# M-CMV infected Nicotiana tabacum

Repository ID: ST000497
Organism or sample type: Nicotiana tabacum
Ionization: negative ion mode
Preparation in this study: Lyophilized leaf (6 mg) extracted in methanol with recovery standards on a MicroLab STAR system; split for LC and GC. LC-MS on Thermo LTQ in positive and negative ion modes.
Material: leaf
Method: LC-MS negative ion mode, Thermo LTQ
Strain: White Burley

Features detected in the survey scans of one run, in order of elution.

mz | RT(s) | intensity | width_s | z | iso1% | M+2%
272.1 | 176 | 1.7e3 | 3 | - | - | -
624.1 | 176 | 1.7e3 | 2 | - | - | -
258.1 | 176 | 1.7e3 | 2 | - | - | -
363.1 | 176 | 1.3e3 | 2 | - | - | -
857.1 | 176 | 1.3e3 | 3 | - | - | -
455.2 | 176 | 1.2e3 | 3 | - | - | -
238.0 | 176 | 1.2e3 | 2 | - | - | -
305.2 | 176 | 1.1e3 | 3 | - | - | -
298.2 | 176 | 9.1e2 | 3 | - | - | -
825.2 | 176 | 8.7e2 | 2 | - | - | -
510.4 | 176 | 7.7e2 | 3 | - | - | -
561.1 | 176 | 6.9e2 | 7 | - | - | -
995.3 | 176 | 6.8e2 | 3 | - | - | -
284.1 | 177 | 5.4e3 | 4 | 1 | 15 | -
467.4 | 177 | 3.7e3 | 4 | - | - | -
634.2 | 177 | 3.5e3 | 3 | - | - | -
293.2 | 177 | 2.3e3 | 2 | - | - | -
300.2 | 177 | 2.0e3 | 4 | - | - | -
286.1 | 177 | 1.8e3 | 2 | - | - | -
407.3 | 177 | 1.8e3 | 3 | - | - | -
843.2 | 177 | 1.6e3 | 3 | 1 | 78 | -
638.3 | 177 | 1.3e3 | 2 | - | - | -
359.2 | 177 | 1.1e3 | 4 | - | - | -
364.3 | 177 | 9.5e2 | 4 | - | - | -
302.2 | 177 | 9.4e2 | 3 | - | - | -
343.3 | 177 | 8.4e2 | 6 | - | - | -
375.4 | 177 | 7.0e2 | 4 | - | - | -
216.2 | 177 | 5.4e3 | 2 | - | - | -
470.0 | 177 | 3.6e3 | 2 | 1 | 34 | -
111.1 | 177 | 2.0e3 | 5 | - | - | -
347.3 | 177 | 1.6e3 | 3 | 1 | 36 | -
378.1 | 177 | 1.5e3 | 4 | - | - | -
520.5 | 177 | 1.1e3 | 3 | - | - | -
384.2 | 177 | 1.0e3 | 3 | - | - | -
322.1 | 177 | 9.6e2 | 3 | - | - | -
330.1 | 178 | 9.9e2 | 3 | - | - | -
441.2 | 178 | 8.7e2 | 3 | - | - | -
460.4 | 178 | 7.6e2 | 4 | - | - | -
316.1 | 178 | 1.2e3 | 3 | - | - | -
414.3 | 179 | 8.9e2 | 6 | - | - | -
682.1 | 179 | 5.9e3 | 3 | 1 | 24 | 7
391.4 | 179 | 9.4e2 | 2 | - | - | -
519.1 | 179 | 8.9e2 | 4 | - | - | -
366.2 | 180 | 5.0e3 | 2 | 1 | 26 | -
293.2 | 180 | 3.3e3 | 2 | 1 | 15 | -
659.2 | 180 | 1.0e3 | 3 | - | - | -
429.1 | 180 | 9.8e2 | 3 | - | - | -
557.1 | 180 | 8.1e2 | 3 | 1 | 53 | -
593.3 | 181 | 1.8e3 | 3 | - | - | -
594.2 | 181 | 1.2e3 | 3 | - | - | -
373.2 | 181 | 8.0e2 | 8 | - | - | -
316.3 | 181 | 7.8e2 | 2 | - | - | -
555.1 | 181 | 7.4e2 | 4 | - | - | -
411.2 | 181 | 8.8e2 | 4 | - | - | -
887.6 | 181 | 8.5e2 | 2 | 1 | 49 | -
408.1 | 181 | 6.8e2 | 2 | - | - | -
236.7 | 182 | 1.0e3 | 6 | - | - | -
96.1 | 182 | 9.9e2 | 5 | - | - | -
220.2 | 182 | 7.7e2 | 5 | - | - | -
454.0 | 182 | 7.5e2 | 5 | - | - | -
500.3 | 182 | 6.7e2 | 4 | - | - | -
716.3 | 182 | 3.9e3 | 2 | 1 | 44 | 14
341.0 | 182 | 3.4e3 | 2 | 1 | 20 | -
222.9 | 182 | 1.8e3 | 14 | - | - | -
266.8 | 182 | 1.1e3 | 8 | - | - | -
425.2 | 182 | 8.8e2 | 6 | - | - | -
205.1 | 182 | 2.9e3 | 4 | - | - | -
477.2 | 182 | 2.4e3 | 2 | 1 | 25 | -
375.1 | 182 | 2.3e3 | 2 | 1 | 25 | -
160.2 | 182 | 1.4e3 | 11 | - | - | -
397.2 | 182 | 1.2e3 | 2 | - | - | -
413.1 | 182 | 1.2e3 | 3 | - | - | -
330.2 | 182 | 1.0e3 | 2 | - | - | -
358.3 | 182 | 9.5e2 | 5 | - | - | -
478.2 | 182 | 7.7e2 | 5 | - | - | -
354.2 | 182 | 7.1e2 | 5 | - | - | -
398.3 | 182 | 7.0e2 | 8 | - | - | -
287.1 | 182 | 6.9e2 | 2 | - | - | -
357.2 | 183 | 2.4e3 | 4 | - | - | -
273.1 | 183 | 8.8e2 | 4 | - | - | -
250.8 | 183 | 2.9e3 | 3 | - | - | -
252.9 | 183 | 2.1e3 | 4 | - | - | -
680.7 | 183 | 8.9e2 | 3 | - | - | -
463.3 | 183 | 8.1e2 | 2 | - | - | -
311.2 | 183 | 7.8e2 | 8 | - | - | -
274.3 | 183 | 7.1e2 | 4 | - | - | -
821.2 | 184 | 1.5e3 | 3 | - | - | -
372.3 | 184 | 1.3e3 | 3 | - | - | -
836.6 | 184 | 8.7e2 | 1 | - | - | -
679.0 | 184 | 8.7e2 | 4 | - | - | -
485.3 | 184 | 3.4e3 | 2 | - | - | -
551.2 | 184 | 1.3e3 | 4 | - | - | -
350.2 | 184 | 1.2e3 | 3 | - | - | -
370.2 | 184 | 1.0e3 | 3 | - | - | -
275.0 | 184 | 7.0e2 | 6 | - | - | -
317.3 | 185 | 1.4e3 | 6 | - | - | -
716.4 | 185 | 3.2e3 | 2 | 1 | 57 | -
433.2 | 185 | 1.2e3 | 4 | - | - | -
448.2 | 185 | 9.9e2 | 4 | - | - | -
206.1 | 185 | 8.4e2 | 12 | - | - | -
